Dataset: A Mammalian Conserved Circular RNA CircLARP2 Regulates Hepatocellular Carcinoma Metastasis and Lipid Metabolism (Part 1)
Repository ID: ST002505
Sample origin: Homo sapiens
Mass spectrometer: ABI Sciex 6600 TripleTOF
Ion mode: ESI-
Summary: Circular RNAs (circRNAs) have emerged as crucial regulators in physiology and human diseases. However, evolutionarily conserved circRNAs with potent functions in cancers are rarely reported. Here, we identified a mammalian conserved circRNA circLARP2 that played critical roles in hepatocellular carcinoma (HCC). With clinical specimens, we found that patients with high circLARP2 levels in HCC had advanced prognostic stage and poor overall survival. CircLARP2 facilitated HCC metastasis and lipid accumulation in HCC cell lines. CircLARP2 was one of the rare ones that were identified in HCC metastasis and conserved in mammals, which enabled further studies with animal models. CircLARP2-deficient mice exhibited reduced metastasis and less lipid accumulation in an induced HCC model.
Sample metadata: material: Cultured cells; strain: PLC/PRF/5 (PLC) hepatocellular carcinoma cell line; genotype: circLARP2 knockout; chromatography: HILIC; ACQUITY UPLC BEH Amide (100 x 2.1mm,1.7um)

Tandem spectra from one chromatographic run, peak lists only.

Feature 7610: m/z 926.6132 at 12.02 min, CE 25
ms2 <- data.frame(mz = c(112.985, 267.995, 271.259, 311.719, 347.372, 623.238, 858.539),
  relInt = c(100, 8, 9, 10, 10, 9, 16))

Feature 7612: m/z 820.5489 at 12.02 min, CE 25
ms2 <- data.frame(mz = c(255.234, 269.250, 283.266, 297.281, 303.234, 305.250, 333.282, 337.313, 752.561, 760.589),
  relInt = c(14, 38, 15, 8, 100, 12, 8, 40, 7, 21))

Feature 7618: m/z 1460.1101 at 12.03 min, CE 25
ms2 <- data.frame(mz = c(140.011, 196.037, 267.233, 281.250, 283.264, 295.265, 450.303, 480.314, 714.547, 744.558),
  relInt = c(2, 2, 6, 100, 21, 12, 3, 3, 23, 29))

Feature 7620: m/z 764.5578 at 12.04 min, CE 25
ms2 <- data.frame(mz = c(255.235, 259.243, 301.897, 303.234, 317.250, 331.265, 478.331, 513.497, 704.559, 764.566),
  relInt = c(29, 8, 6, 100, 11, 10, 19, 4, 13, 19))

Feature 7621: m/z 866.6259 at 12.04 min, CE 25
ms2 <- data.frame(mz = c(152.995, 297.725, 301.892, 303.233, 305.251, 331.265, 496.941, 783.133, 786.408, 806.614),
  relInt = c(10, 10, 15, 13, 25, 100, 9, 9, 10, 62))

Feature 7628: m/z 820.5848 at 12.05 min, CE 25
ms2 <- data.frame(mz = c(259.243, 269.250, 283.265, 303.234, 305.250, 333.282, 337.313, 534.355, 760.588, 820.591),
  relInt = c(7, 21, 8, 100, 8, 9, 43, 8, 11, 19))

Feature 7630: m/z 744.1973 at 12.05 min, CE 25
ms2 <- data.frame(mz = c(140.011, 281.250, 283.265, 480.312),
  relInt = c(3, 100, 32, 4))

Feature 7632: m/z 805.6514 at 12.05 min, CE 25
ms2 <- data.frame(mz = c(78.958, 168.043, 255.234, 256.237, 267.234, 281.249, 282.253, 355.265, 356.268, 745.628),
  relInt = c(7, 22, 13, 8, 4, 32, 22, 5, 4, 100))

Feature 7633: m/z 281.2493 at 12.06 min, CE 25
ms2 <- data.frame(mz = c(82.618, 281.250),
  relInt = c(2, 100))

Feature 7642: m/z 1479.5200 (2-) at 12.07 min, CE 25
ms2 <- data.frame(mz = c(190.825, 281.250, 282.252, 283.265, 301.903, 571.005, 744.555, 745.560, 781.441, 2692.006),
  relInt = c(13, 100, 26, 32, 28, 14, 83, 48, 15, 16))

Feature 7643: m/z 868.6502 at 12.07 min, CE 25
ms2 <- data.frame(mz = c(78.958, 112.985, 152.996, 281.251, 331.266, 333.280, 359.296, 494.365, 781.593, 808.627),
  relInt = c(7, 37, 9, 6, 100, 6, 9, 9, 7, 52))

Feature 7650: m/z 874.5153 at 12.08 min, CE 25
ms2 <- data.frame(mz = c(112.985, 279.992, 281.249, 283.265, 298.002, 411.208, 413.223, 562.253, 564.265, 874.516),
  relInt = c(5, 4, 40, 9, 18, 17, 6, 14, 30, 100))

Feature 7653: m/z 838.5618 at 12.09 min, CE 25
ms2 <- data.frame(mz = c(140.012, 281.214, 281.249, 309.281, 362.378, 506.326, 616.546, 736.902, 770.573, 838.561),
  relInt = c(3, 5, 100, 49, 3, 6, 2, 2, 37, 3))

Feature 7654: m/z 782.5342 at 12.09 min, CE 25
ms2 <- data.frame(mz = c(140.012, 267.234, 281.250, 283.265, 295.266, 297.281, 305.250, 319.265, 480.310, 714.548),
  relInt = c(4, 6, 18, 39, 4, 4, 17, 100, 6, 10))

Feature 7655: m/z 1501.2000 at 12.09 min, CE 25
ms2 <- data.frame(mz = c(112.296, 134.217, 196.308, 281.250, 282.253, 283.265, 284.269, 480.314, 744.559, 745.561),
  relInt = c(3, 3, 3, 100, 24, 28, 7, 4, 23, 27))

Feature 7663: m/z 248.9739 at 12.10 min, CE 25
ms2 <- data.frame(mz = c(77.015, 112.985, 248.974),
  relInt = c(1, 1, 100))

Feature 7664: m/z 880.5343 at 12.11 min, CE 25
ms2 <- data.frame(mz = c(112.985, 152.007, 254.941, 281.250, 283.265, 407.973, 744.556, 812.550, 820.620, 834.532),
  relInt = c(7, 4, 4, 100, 23, 4, 50, 7, 5, 6))

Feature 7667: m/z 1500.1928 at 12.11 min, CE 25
ms2 <- data.frame(mz = c(78.363, 281.250, 282.253, 283.265, 305.250, 306.255, 333.283, 480.312, 744.560, 745.568),
  relInt = c(3, 100, 6, 31, 8, 4, 5, 5, 40, 5))

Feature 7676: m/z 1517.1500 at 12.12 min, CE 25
ms2 <- data.frame(mz = c(281.214, 281.249, 282.253, 283.266, 284.270, 309.281, 744.558, 745.563, 770.572, 771.576),
  relInt = c(5, 100, 26, 25, 6, 13, 18, 14, 8, 9))

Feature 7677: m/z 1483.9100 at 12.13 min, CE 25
ms2 <- data.frame(mz = c(87.008, 158.045, 281.249, 306.084, 744.537, 751.153),
  relInt = c(68, 41, 93, 100, 34, 36))

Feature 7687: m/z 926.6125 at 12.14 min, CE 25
ms2 <- data.frame(mz = c(112.985, 130.890, 249.137, 274.737, 301.949, 392.262, 858.541),
  relInt = c(100, 5, 5, 6, 10, 7, 14))

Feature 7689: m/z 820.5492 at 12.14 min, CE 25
ms2 <- data.frame(mz = c(255.234, 259.243, 269.249, 303.234, 305.250, 329.249, 337.313, 534.357, 752.562, 760.591),
  relInt = c(20, 7, 11, 100, 25, 7, 44, 7, 9, 14))

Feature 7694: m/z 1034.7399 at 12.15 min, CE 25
ms2 <- data.frame(mz = c(89.024, 101.024, 113.024, 119.034, 143.035, 161.045, 179.056, 420.387, 664.626, 988.734),
  relInt = c(47, 51, 29, 16, 19, 39, 46, 13, 14, 100))

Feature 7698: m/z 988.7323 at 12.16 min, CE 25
ms2 <- data.frame(mz = c(89.024, 101.024, 113.024, 119.034, 143.034, 161.045, 174.956, 179.056, 420.386, 988.733),
  relInt = c(100, 100, 59, 37, 32, 78, 34, 99, 32, 98))

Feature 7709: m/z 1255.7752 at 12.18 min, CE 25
ms2 <- data.frame(mz = c(88.044, 182.777, 356.056, 1255.775),
  relInt = c(3, 3, 3, 100))

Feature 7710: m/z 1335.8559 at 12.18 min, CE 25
ms2 <- data.frame(mz = c(89.023, 100.040, 101.024, 113.024, 119.034, 143.034, 161.045, 179.056, 970.730, 1335.865),
  relInt = c(59, 20, 47, 100, 31, 27, 59, 56, 24, 78))

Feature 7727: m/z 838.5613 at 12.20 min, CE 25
ms2 <- data.frame(mz = c(140.012, 253.219, 255.234, 281.249, 283.265, 307.265, 309.281, 335.296, 770.573, 838.562),
  relInt = c(6, 14, 11, 96, 27, 100, 55, 28, 81, 8))

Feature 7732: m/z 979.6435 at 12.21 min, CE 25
ms2 <- data.frame(mz = c(108.880, 112.985, 180.972, 422.367, 783.643),
  relInt = c(4, 100, 12, 4, 11))

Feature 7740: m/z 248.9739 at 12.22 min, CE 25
ms2 <- data.frame(mz = c(112.985, 248.974),
  relInt = c(4, 100))

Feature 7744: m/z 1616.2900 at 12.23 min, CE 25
ms2 <- data.frame(mz = c(78.958, 168.043, 281.250, 282.253, 309.280, 756.593, 757.615, 783.641, 784.645, 1607.106),
  relInt = c(6, 13, 23, 8, 9, 9, 30, 100, 80, 5))

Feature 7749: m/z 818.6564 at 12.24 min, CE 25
ms2 <- data.frame(mz = c(78.958, 168.043, 255.234, 281.250, 282.253, 283.256, 309.281, 310.284, 757.615, 758.619),
  relInt = c(5, 11, 12, 49, 41, 15, 12, 5, 5, 100))

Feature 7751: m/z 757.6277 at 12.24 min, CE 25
ms2 <- data.frame(mz = c(78.958, 168.043, 281.250, 282.253, 309.281, 310.284, 475.341, 492.348, 493.351, 757.620),
  relInt = c(11, 29, 100, 73, 13, 10, 3, 5, 7, 98))

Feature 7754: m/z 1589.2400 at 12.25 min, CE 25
ms2 <- data.frame(mz = c(78.958, 168.043, 281.250, 282.253, 309.281, 474.333, 492.348, 756.597, 757.614, 783.644),
  relInt = c(4, 6, 100, 24, 14, 4, 5, 48, 79, 9))

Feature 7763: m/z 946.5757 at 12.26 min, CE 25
ms2 <- data.frame(mz = c(112.984, 114.089, 146.961, 174.956, 301.948, 829.410),
  relInt = c(4, 4, 30, 100, 9, 5))

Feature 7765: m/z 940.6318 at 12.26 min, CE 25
ms2 <- data.frame(mz = c(112.985, 203.119, 240.441),
  relInt = c(100, 6, 5))

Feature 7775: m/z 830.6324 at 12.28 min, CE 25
ms2 <- data.frame(mz = c(78.958, 168.043, 279.235, 281.249, 293.249, 307.266, 321.280, 506.328, 743.566, 770.598),
  relInt = c(4, 5, 6, 100, 34, 14, 14, 5, 4, 47))

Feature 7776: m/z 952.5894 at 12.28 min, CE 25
ms2 <- data.frame(mz = c(112.985, 158.878, 180.974, 330.987, 493.732, 870.845),
  relInt = c(100, 4, 9, 4, 4, 3))

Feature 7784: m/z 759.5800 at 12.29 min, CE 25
ms2 <- data.frame(mz = c(168.043, 255.234, 256.237, 281.250, 282.253, 283.258, 297.281, 298.284, 309.281, 310.284),
  relInt = c(14, 62, 36, 100, 83, 14, 16, 13, 80, 79))

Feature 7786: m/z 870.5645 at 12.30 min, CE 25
ms2 <- data.frame(mz = c(78.958, 96.959, 168.043, 283.243, 327.234, 361.401, 492.350, 802.577, 809.663, 810.660),
  relInt = c(8, 5, 18, 28, 63, 3, 18, 39, 6, 100))

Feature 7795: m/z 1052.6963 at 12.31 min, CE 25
ms2 <- data.frame(mz = c(86.551, 94.704, 127.265, 127.542, 325.001, 420.015, 1052.695),
  relInt = c(2, 2, 2, 2, 2, 2, 100))

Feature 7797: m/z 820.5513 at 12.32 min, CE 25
ms2 <- data.frame(mz = c(255.233, 256.237, 281.250, 282.252, 305.250, 309.281, 310.284, 311.288, 752.564, 760.617),
  relInt = c(24, 14, 16, 15, 100, 26, 35, 14, 31, 60))

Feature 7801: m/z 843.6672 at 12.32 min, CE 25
ms2 <- data.frame(mz = c(78.958, 168.043, 281.250, 282.252, 305.250, 309.281, 310.284, 335.297, 336.300, 783.640),
  relInt = c(7, 21, 4, 3, 3, 8, 5, 5, 4, 100))

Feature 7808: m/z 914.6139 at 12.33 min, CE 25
ms2 <- data.frame(mz = c(100.944, 112.985, 170.103, 301.947, 331.265, 557.965, 778.577, 868.536),
  relInt = c(5, 100, 6, 16, 17, 6, 11, 6))

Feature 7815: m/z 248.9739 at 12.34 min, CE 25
ms2 <- data.frame(mz = c(98.134, 112.985, 248.974),
  relInt = c(1, 7, 100))

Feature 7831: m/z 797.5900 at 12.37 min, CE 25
ms2 <- data.frame(mz = c(168.043, 279.235, 281.250, 282.252, 307.265, 309.282, 333.283, 334.285, 335.296, 336.301),
  relInt = c(80, 36, 54, 36, 42, 24, 41, 40, 100, 88))

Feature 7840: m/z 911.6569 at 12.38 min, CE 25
ms2 <- data.frame(mz = c(112.985, 281.249, 286.811, 305.249, 359.294, 360.300, 369.389, 416.487, 783.639, 851.637),
  relInt = c(100, 4, 3, 3, 3, 3, 3, 4, 6, 6))

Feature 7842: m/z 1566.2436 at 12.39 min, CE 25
ms2 <- data.frame(mz = c(108.003, 213.534, 255.233, 281.250, 309.279, 732.589, 733.602, 757.595, 758.605, 931.381),
  relInt = c(9, 28, 83, 95, 13, 73, 13, 11, 100, 10))

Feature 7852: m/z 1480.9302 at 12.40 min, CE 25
ms2 <- data.frame(mz = c(87.008, 100.040, 101.023, 113.024, 142.050, 290.090, 301.902, 459.230, 566.465, 1480.951),
  relInt = c(70, 13, 19, 19, 13, 100, 42, 13, 12, 26))

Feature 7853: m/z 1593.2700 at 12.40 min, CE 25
ms2 <- data.frame(mz = c(205.191, 236.186, 281.249, 282.252, 301.959, 309.282, 648.341, 752.559, 758.610, 759.616),
  relInt = c(8, 6, 100, 27, 12, 14, 6, 7, 62, 64))

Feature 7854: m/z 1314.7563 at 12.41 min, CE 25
ms2 <- data.frame(mz = c(89.023, 112.985, 161.046, 180.974, 323.724, 709.836, 991.321, 1017.119, 1064.579, 1132.780),
  relInt = c(33, 100, 43, 46, 33, 34, 40, 45, 35, 46))

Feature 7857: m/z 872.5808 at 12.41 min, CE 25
ms2 <- data.frame(mz = c(267.234, 281.249, 283.266, 295.266, 321.281, 323.297, 335.297, 357.281, 804.592, 812.621),
  relInt = c(17, 41, 24, 17, 67, 15, 16, 100, 34, 67))

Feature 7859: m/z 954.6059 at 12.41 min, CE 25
ms2 <- data.frame(mz = c(112.985, 180.972, 301.954, 339.179, 365.356, 387.237, 904.867, 941.115),
  relInt = c(100, 8, 5, 4, 4, 4, 4, 4))

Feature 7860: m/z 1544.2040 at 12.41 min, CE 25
ms2 <- data.frame(mz = c(140.011, 281.249, 283.265, 307.265, 308.269, 422.311, 480.312, 770.572, 771.573, 1305.455),
  relInt = c(3, 7, 26, 100, 6, 3, 6, 37, 4, 3))

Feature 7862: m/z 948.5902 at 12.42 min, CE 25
ms2 <- data.frame(mz = c(76.966, 109.115, 146.961, 174.956, 311.195, 378.773, 526.183, 696.705, 758.934),
  relInt = c(4, 4, 31, 100, 4, 4, 4, 5, 5))

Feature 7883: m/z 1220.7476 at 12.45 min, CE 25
ms2 <- data.frame(mz = c(89.024, 101.023, 112.985, 113.023, 119.035, 143.034, 161.045, 179.055, 1106.763, 1174.805),
  relInt = c(27, 34, 100, 14, 19, 19, 29, 28, 49, 41))

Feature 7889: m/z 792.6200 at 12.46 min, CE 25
ms2 <- data.frame(mz = c(255.234, 476.351, 494.365, 732.594),
  relInt = c(100, 2, 6, 42))

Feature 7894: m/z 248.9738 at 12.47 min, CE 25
ms2 <- data.frame(mz = c(97.036, 112.985, 248.974),
  relInt = c(1, 9, 100))

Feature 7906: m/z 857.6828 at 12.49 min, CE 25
ms2 <- data.frame(mz = c(78.958, 168.043, 305.247, 319.266, 797.657),
  relInt = c(5, 20, 2, 3, 100))

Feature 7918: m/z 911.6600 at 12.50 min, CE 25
ms2 <- data.frame(mz = c(112.985, 160.946, 305.250, 306.252, 331.264, 337.312, 379.914, 783.652, 843.541, 851.646),
  relInt = c(100, 6, 23, 12, 6, 6, 6, 6, 8, 16))

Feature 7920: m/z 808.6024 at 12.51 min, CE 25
ms2 <- data.frame(mz = c(259.245, 281.249, 293.250, 303.234, 307.266, 309.281, 335.297, 522.399, 740.568, 758.610),
  relInt = c(8, 73, 22, 100, 7, 7, 79, 10, 8, 30))

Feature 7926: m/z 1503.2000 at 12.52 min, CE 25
ms2 <- data.frame(mz = c(255.234, 256.238, 281.250, 282.253, 309.281, 310.284, 436.287, 464.315, 728.562, 729.565),
  relInt = c(24, 7, 47, 12, 100, 34, 5, 6, 41, 44))

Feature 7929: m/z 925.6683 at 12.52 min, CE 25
ms2 <- data.frame(mz = c(112.985, 143.157, 243.208, 301.902, 429.207, 776.864, 797.662, 858.521),
  relInt = c(100, 5, 5, 8, 6, 6, 10, 13))

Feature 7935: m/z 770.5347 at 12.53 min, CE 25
ms2 <- data.frame(mz = c(140.011, 196.038, 255.234, 281.250, 283.265, 307.265, 309.281, 464.317, 480.312, 702.547),
  relInt = c(3, 2, 34, 12, 32, 100, 5, 3, 5, 11))

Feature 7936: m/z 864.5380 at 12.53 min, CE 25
ms2 <- data.frame(mz = c(112.985, 281.250, 281.283, 283.265, 309.281, 333.283, 436.285, 728.563, 796.571, 818.526),
  relInt = c(10, 65, 5, 10, 100, 27, 7, 83, 18, 10))

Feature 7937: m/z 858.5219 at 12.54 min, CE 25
ms2 <- data.frame(mz = c(78.958, 168.043, 223.965, 281.249, 309.280, 439.242, 520.237, 548.271, 798.661, 858.521),
  relInt = c(7, 19, 4, 22, 16, 4, 9, 6, 100, 36))

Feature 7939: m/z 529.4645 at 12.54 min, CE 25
ms2 <- data.frame(mz = c(76.956, 85.036, 301.944, 434.433, 474.210, 524.430, 529.464),
  relInt = c(2, 2, 4, 2, 2, 2, 100))

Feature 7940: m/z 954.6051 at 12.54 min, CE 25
ms2 <- data.frame(mz = c(84.084, 112.985, 180.973, 300.745, 301.954, 325.132),
  relInt = c(5, 100, 9, 5, 7, 5))

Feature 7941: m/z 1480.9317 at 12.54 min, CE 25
ms2 <- data.frame(mz = c(87.008, 255.234, 281.249, 282.253, 290.089, 309.281, 310.284, 728.564, 729.566, 1480.923),
  relInt = c(32, 10, 78, 27, 66, 100, 30, 29, 27, 19))

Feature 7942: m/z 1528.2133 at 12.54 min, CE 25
ms2 <- data.frame(mz = c(255.233, 281.250, 282.253, 309.281, 310.284, 436.286, 464.318, 728.565, 729.566, 754.580),
  relInt = c(8, 74, 4, 100, 5, 4, 7, 60, 6, 8))

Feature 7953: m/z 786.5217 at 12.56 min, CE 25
ms2 <- data.frame(mz = c(168.043, 255.235, 281.249, 282.253, 309.281, 335.297, 336.300, 337.304, 728.559, 786.521),
  relInt = c(31, 15, 100, 13, 52, 49, 84, 38, 26, 16))

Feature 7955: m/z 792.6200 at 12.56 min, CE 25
ms2 <- data.frame(mz = c(255.234, 283.266, 331.266, 476.354, 494.364, 732.594),
  relInt = c(100, 2, 6, 3, 7, 43))

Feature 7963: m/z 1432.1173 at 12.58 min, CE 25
ms2 <- data.frame(mz = c(152.853, 184.954, 198.992, 255.234, 281.250, 309.281, 464.319, 591.349, 702.553, 728.564),
  relInt = c(7, 6, 6, 100, 84, 23, 13, 8, 37, 48))

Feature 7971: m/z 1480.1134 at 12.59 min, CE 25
ms2 <- data.frame(mz = c(87.008, 281.249, 290.089, 309.281, 446.307, 464.317, 728.563, 1480.096),
  relInt = c(2, 100, 6, 26, 3, 6, 37, 2))

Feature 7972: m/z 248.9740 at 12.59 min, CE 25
ms2 <- data.frame(mz = c(112.985, 180.912, 248.974),
  relInt = c(6, 1, 100))

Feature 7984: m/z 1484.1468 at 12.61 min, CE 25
ms2 <- data.frame(mz = c(281.250, 282.255, 309.281, 462.301, 628.471, 656.047, 719.167, 728.561, 754.577, 1106.771),
  relInt = c(100, 8, 64, 6, 4, 4, 4, 27, 28, 4))

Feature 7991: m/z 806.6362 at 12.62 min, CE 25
ms2 <- data.frame(mz = c(255.234, 269.250, 281.250, 282.254, 329.251, 330.254, 357.281, 466.331, 494.366, 746.609),
  relInt = c(28, 100, 5, 4, 6, 5, 40, 4, 7, 60))

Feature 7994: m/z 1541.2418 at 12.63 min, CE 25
ms2 <- data.frame(mz = c(281.250, 309.281, 446.305, 464.316, 728.563),
  relInt = c(100, 10, 3, 7, 44))

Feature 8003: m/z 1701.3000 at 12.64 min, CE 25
ms2 <- data.frame(mz = c(281.250, 282.253, 309.281, 446.306, 464.317, 465.323, 728.563, 729.566),
  relInt = c(100, 24, 6, 3, 7, 2, 35, 27))

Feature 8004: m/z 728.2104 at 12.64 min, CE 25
ms2 <- data.frame(mz = c(281.249, 309.281, 446.307, 464.316),
  relInt = c(100, 7, 3, 8))

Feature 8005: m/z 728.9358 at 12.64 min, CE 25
ms2 <- data.frame(mz = c(281.250, 282.253, 309.281, 446.306, 464.317),
  relInt = c(100, 12, 7, 3, 7))

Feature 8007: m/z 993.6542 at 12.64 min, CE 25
ms2 <- data.frame(mz = c(112.985, 134.917, 180.974, 559.434, 797.660, 805.950),
  relInt = c(100, 4, 10, 4, 11, 4))

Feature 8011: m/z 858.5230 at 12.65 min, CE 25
ms2 <- data.frame(mz = c(78.958, 168.043, 797.659, 798.661),
  relInt = c(6, 18, 4, 100))

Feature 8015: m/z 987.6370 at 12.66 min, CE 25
ms2 <- data.frame(mz = c(118.966, 146.961, 174.956, 301.904),
  relInt = c(3, 25, 100, 3))

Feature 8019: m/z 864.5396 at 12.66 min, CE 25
ms2 <- data.frame(mz = c(112.984, 165.200, 281.250, 309.281, 321.312, 333.284, 402.962, 728.563),
  relInt = c(13, 13, 100, 18, 16, 16, 13, 57))

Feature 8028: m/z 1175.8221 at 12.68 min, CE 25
ms2 <- data.frame(mz = c(89.024, 101.023, 161.044, 179.057, 202.071, 262.095, 301.900, 648.632, 972.740, 1175.829),
  relInt = c(57, 57, 28, 27, 26, 42, 32, 31, 34, 100))

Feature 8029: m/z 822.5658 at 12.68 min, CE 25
ms2 <- data.frame(mz = c(106.873, 281.248, 283.263, 305.249, 309.280, 331.266, 335.295, 359.299, 594.076, 754.584),
  relInt = c(20, 32, 28, 65, 100, 28, 42, 98, 20, 41))

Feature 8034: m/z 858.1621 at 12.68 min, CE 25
ms2 <- data.frame(mz = c(78.958, 122.985, 168.043, 797.657, 798.661),
  relInt = c(18, 2, 41, 82, 100))

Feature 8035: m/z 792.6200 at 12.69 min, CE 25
ms2 <- data.frame(mz = c(107.862, 172.826, 255.234, 255.262, 331.266, 359.296, 466.463, 494.366, 732.594, 792.609),
  relInt = c(4, 4, 100, 7, 19, 6, 4, 7, 45, 4))

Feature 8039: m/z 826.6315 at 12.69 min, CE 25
ms2 <- data.frame(mz = c(89.024, 168.043, 253.218, 255.234, 281.250, 301.950, 309.281, 337.312, 365.346, 826.636),
  relInt = c(5, 6, 8, 6, 100, 5, 66, 42, 5, 26))

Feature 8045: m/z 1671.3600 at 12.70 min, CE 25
ms2 <- data.frame(mz = c(78.958, 168.043, 797.657, 798.661, 799.659),
  relInt = c(10, 14, 100, 95, 3))

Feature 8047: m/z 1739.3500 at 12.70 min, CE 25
ms2 <- data.frame(mz = c(78.958, 112.985, 168.042, 797.658, 798.662),
  relInt = c(4, 100, 3, 23, 23))

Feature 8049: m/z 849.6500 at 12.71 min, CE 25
ms2 <- data.frame(mz = c(78.958, 79.068, 152.032, 168.043, 407.861, 797.657, 799.665),
  relInt = c(9, 5, 8, 33, 6, 100, 38))

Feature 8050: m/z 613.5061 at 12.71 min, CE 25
ms2 <- data.frame(mz = c(88.923, 149.184, 162.168, 281.112, 296.922, 301.900, 305.969, 391.242, 523.259),
  relInt = c(75, 88, 76, 78, 79, 100, 76, 80, 90))

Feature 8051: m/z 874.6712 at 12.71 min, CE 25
ms2 <- data.frame(mz = c(112.985, 151.124, 154.887, 174.056, 797.656),
  relInt = c(15, 16, 17, 21, 100))

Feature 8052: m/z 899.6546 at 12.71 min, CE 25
ms2 <- data.frame(mz = c(87.008, 93.009, 112.985, 311.089, 771.641),
  relInt = c(7, 4, 100, 4, 12))

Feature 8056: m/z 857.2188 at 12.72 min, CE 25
ms2 <- data.frame(mz = c(78.958, 168.043, 797.657),
  relInt = c(6, 19, 100))

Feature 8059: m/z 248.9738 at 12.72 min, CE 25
ms2 <- data.frame(mz = c(114.849, 248.974),
  relInt = c(1, 100))

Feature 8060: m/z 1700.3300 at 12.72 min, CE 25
ms2 <- data.frame(mz = c(78.958, 168.043, 281.250, 301.899, 335.297, 728.571, 797.656, 798.661, 826.627, 827.640),
  relInt = c(13, 15, 41, 10, 14, 11, 100, 95, 7, 8))

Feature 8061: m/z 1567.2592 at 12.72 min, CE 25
ms2 <- data.frame(mz = c(281.250, 301.902, 307.265, 309.280, 335.297, 418.276, 436.288, 754.578, 755.589),
  relInt = c(3, 3, 6, 8, 100, 2, 7, 55, 2))

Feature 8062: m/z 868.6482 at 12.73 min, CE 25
ms2 <- data.frame(mz = c(124.974, 142.054, 305.249, 333.282, 335.296, 492.347, 594.526, 808.629, 808.775),
  relInt = c(11, 12, 100, 67, 11, 15, 10, 56, 11))

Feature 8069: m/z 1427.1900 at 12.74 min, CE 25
ms2 <- data.frame(mz = c(117.842, 123.696, 149.299, 173.491, 797.655, 798.660),
  relInt = c(21, 23, 20, 24, 57, 100))

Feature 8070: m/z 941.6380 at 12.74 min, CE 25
ms2 <- data.frame(mz = c(118.972, 301.954, 512.791, 569.815, 702.698, 797.659),
  relInt = c(11, 18, 10, 12, 13, 100))

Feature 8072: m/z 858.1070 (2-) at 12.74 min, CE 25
ms2 <- data.frame(mz = c(78.958, 168.043, 797.657, 798.661),
  relInt = c(3, 11, 100, 53))

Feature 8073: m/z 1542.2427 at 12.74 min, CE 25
ms2 <- data.frame(mz = c(281.250, 282.253, 309.280, 335.296, 336.301, 464.317, 728.564, 729.568, 754.577, 755.583),
  relInt = c(100, 25, 20, 29, 8, 7, 34, 30, 9, 7))

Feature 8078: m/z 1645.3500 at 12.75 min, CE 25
ms2 <- data.frame(mz = c(78.958, 122.984, 168.043, 771.641, 772.645, 773.643, 797.657, 798.660, 799.655, 858.680),
  relInt = c(19, 2, 24, 100, 94, 3, 100, 95, 3, 2))

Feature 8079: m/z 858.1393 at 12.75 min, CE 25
ms2 <- data.frame(mz = c(78.958, 168.043, 797.657, 798.661),
  relInt = c(13, 36, 100, 54))

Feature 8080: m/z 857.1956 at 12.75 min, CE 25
ms2 <- data.frame(mz = c(78.958, 168.043, 797.657),
  relInt = c(6, 20, 100))

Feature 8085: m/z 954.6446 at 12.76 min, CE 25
ms2 <- data.frame(mz = c(82.137, 86.918, 89.833, 112.985, 142.264, 301.910),
  relInt = c(8, 8, 9, 100, 9, 9))

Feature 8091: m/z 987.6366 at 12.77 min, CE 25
ms2 <- data.frame(mz = c(118.966, 146.961, 174.956, 301.947, 659.707),
  relInt = c(2, 28, 100, 3, 2))

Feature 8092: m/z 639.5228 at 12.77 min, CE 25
ms2 <- data.frame(mz = c(106.135, 130.296, 301.950),
  relInt = c(26, 27, 100))

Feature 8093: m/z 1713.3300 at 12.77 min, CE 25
ms2 <- data.frame(mz = c(86.658, 112.985, 113.989, 204.994, 771.644, 772.650, 781.965, 797.658, 798.665, 1647.898),
  relInt = c(3, 100, 3, 3, 14, 11, 3, 13, 12, 3))

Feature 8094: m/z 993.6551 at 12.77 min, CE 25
ms2 <- data.frame(mz = c(89.024, 101.024, 112.985, 113.024, 119.035, 179.056, 180.973, 301.946, 797.654, 947.719),
  relInt = c(20, 17, 100, 13, 7, 12, 13, 11, 11, 38))

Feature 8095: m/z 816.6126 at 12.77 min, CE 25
ms2 <- data.frame(mz = c(281.250, 281.282, 283.243, 288.719, 301.904, 309.282, 327.233, 389.843, 729.539, 756.598),
  relInt = c(100, 8, 13, 5, 5, 18, 25, 5, 7, 36))

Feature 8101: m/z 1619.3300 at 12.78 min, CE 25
ms2 <- data.frame(mz = c(78.958, 168.043, 771.641, 772.645, 772.808, 831.658, 832.668),
  relInt = c(9, 13, 100, 97, 2, 2, 2))

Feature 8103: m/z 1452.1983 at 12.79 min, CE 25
ms2 <- data.frame(mz = c(214.761, 348.102, 444.900, 490.940, 715.907, 797.655, 877.875),
  relInt = c(18, 17, 16, 17, 18, 100, 16))

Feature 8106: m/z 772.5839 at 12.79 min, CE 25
ms2 <- data.frame(mz = c(78.958, 122.985, 168.043, 169.046, 281.250),
  relInt = c(40, 6, 100, 10, 3))

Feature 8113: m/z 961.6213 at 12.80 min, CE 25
ms2 <- data.frame(mz = c(146.961, 174.956, 865.409),
  relInt = c(22, 100, 2))

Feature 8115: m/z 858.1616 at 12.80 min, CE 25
ms2 <- data.frame(mz = c(78.958, 168.043, 301.952, 797.657, 798.661),
  relInt = c(18, 39, 3, 68, 100))
